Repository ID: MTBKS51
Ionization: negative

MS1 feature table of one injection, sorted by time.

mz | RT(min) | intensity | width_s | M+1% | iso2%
523.347 | 5.91 | 2.2e1 | 10 | - | -
852.335 | 5.92 | 3.4e1 | 4 | - | -
677.117 | 5.92 | 1.3e1 | 5 | - | -
522.343 | 5.92 | 9.1e0 | 6 | - | -
519.316 | 5.93 | 5.0e1 | 5 | - | -
134.863 | 5.93 | 9.1e0 | 4 | - | -
127.869 | 5.94 | 1.6e1 | 4 | - | -
183.019 | 5.94 | 1.5e1 | 4 | - | -
125.870 | 5.95 | 1.3e1 | 3 | - | -
554.046 | 5.95 | 1.1e1 | 4 | - | -
836.348 | 5.96 | 4.8e1 | 7 | - | -
172.833 | 5.97 | 2.6e1 | 13 | - | -
206.969 | 5.97 | 7.1e0 | 5 | - | -
765.394 | 5.97 | 5.5e0 | 2 | - | -
1022.122 | 5.98 | 3.6e1 | 5 | - | -
115.920 | 5.98 | 2.2e1 | 15 | - | -
970.232 | 5.98 | 1.9e1 | 2 | - | -
688.940 | 5.98 | 9.1e0 | 5 | - | -
975.201 | 5.99 | 5.0e1 | 5 | - | -
1007.150 | 5.99 | 4.5e1 | 5 | - | -
1008.134 | 5.99 | 3.9e1 | 5 | - | -
496.095 | 5.99 | 3.8e1 | 5 | - | -
546.076 | 5.99 | 3.4e1 | 4 | - | -
534.028 | 5.99 | 2.6e1 | 6 | - | -
170.838 | 5.99 | 2.0e1 | 6 | - | -
999.289 | 5.99 | 1.8e1 | 3 | - | -
625.005 | 5.99 | 1.8e1 | 3 | - | -
474.095 | 5.99 | 1.2e1 | 5 | - | -
837.336 | 5.99 | 1.2e1 | 5 | - | -
992.183 | 5.99 | 1.0e1 | 3 | - | -
519.073 | 5.99 | 9.1e0 | 5 | - | -
578.027 | 6.00 | 4.0e1 | 7 | 35 | -
969.212 | 6.00 | 2.5e1 | 5 | - | -
1010.149 | 6.00 | 1.6e1 | 4 | - | -
186.856 | 6.00 | 1.5e1 | 4 | - | -
533.035 | 6.00 | 1.2e1 | 3 | - | -
926.161 | 6.00 | 7.1e0 | 5 | - | -
719.954 | 6.00 | 6.1e0 | 4 | - | -
481.114 | 6.00 | 3.0e1 | 8 | - | -
531.036 | 6.00 | 1.4e1 | 4 | - | -
127.866 | 6.00 | 6.1e0 | 4 | - | -
572.039 | 6.01 | 2.3e1 | 7 | - | -
226.876 | 6.01 | 2.1e1 | 4 | - | -
563.343 | 6.01 | 8.1e0 | 6 | - | -
823.303 | 6.01 | 7.1e0 | 5 | - | -
529.022 | 6.02 | 6.0e1 | 5 | - | -
573.028 | 6.02 | 3.0e1 | 6 | - | -
821.326 | 6.02 | 1.5e1 | 7 | - | -
160.842 | 6.02 | 9.1e0 | 5 | - | -
690.073 | 6.02 | 8.1e0 | 4 | - | -
617.012 | 6.02 | 6.5e0 | 4 | - | -
428.104 | 6.03 | 3.7e1 | 5 | - | -
567.001 | 6.03 | 1.6e1 | 4 | - | -
353.103 | 6.04 | 3.1e1 | 6 | - | -
168.836 | 6.04 | 2.1e1 | 7 | - | -
592.024 | 6.04 | 1.3e1 | 8 | - | -
371.120 | 6.05 | 1.2e1 | 5 | - | -
103.921 | 6.05 | 1.2e1 | 8 | - | -
765.392 | 6.05 | 1.1e1 | 4 | - | -
701.961 | 6.05 | 9.1e0 | 5 | - | -
430.118 | 6.06 | 4.1e1 | 6 | - | -
584.035 | 6.06 | 1.2e1 | 3 | - | -
134.889 | 6.06 | 9.0e0 | 4 | - | -
100.932 | 6.07 | 1.2e1 | 4 | - | -
560.263 | 6.08 | 7.1e0 | 3 | - | -
218.869 | 6.11 | 4.8e0 | 3 | - | -
117.925 | 6.11 | 1.3e1 | 4 | - | -
137.009 | 6.12 | 4.8e1 | 61 | - | -
223.062 | 6.12 | 8.1e0 | 6 | - | -
125.875 | 6.13 | 2.7e1 | 3 | - | -
102.948 | 6.14 | 2.3e1 | 8 | - | -
643.095 | 6.14 | 9.2e0 | 4 | - | -
620.305 | 6.14 | 4.4e0 | 3 | - | -
170.834 | 6.15 | 2.2e1 | 6 | - | -
178.982 | 6.15 | 6.1e0 | 3 | - | -
663.273 | 6.16 | 1.0e1 | 4 | - | -
146.936 | 6.17 | 1.7e1 | 4 | - | -
100.934 | 6.17 | 1.4e1 | 5 | - | -
803.303 | 6.17 | 7.1e0 | 3 | - | -
170.830 | 6.18 | 2.0e1 | 2 | - | -
837.337 | 6.18 | 9.8e0 | 4 | - | -
730.033 | 6.18 | 5.1e0 | 8 | - | -
229.017 | 6.19 | 9.1e0 | 4 | - | -
821.322 | 6.20 | 5.8e1 | 7 | - | -
117.929 | 6.20 | 1.6e1 | 7 | - | -
789.260 | 6.20 | 1.5e1 | 6 | - | -
790.268 | 6.20 | 1.3e1 | 4 | - | -
218.861 | 6.20 | 9.1e0 | 5 | - | -
114.934 | 6.20 | 8.2e0 | 5 | - | -
806.296 | 6.20 | 6.1e0 | 5 | - | -
187.852 | 6.21 | 6.1e0 | 3 | - | -
572.236 | 6.21 | 4.2e0 | 4 | - | -
103.921 | 6.22 | 1.8e1 | 4 | - | -
168.839 | 6.23 | 2.3e1 | 10 | - | -
501.294 | 6.23 | 6.1e0 | 3 | - | -
162.981 | 6.24 | 1.1e1 | 11 | - | -
112.983 | 6.24 | 6.1e0 | 3 | - | -
223.065 | 6.25 | 1.1e1 | 4 | - | -
143.859 | 6.25 | 5.1e0 | 4 | - | -
102.950 | 6.26 | 2.6e1 | 12 | - | -
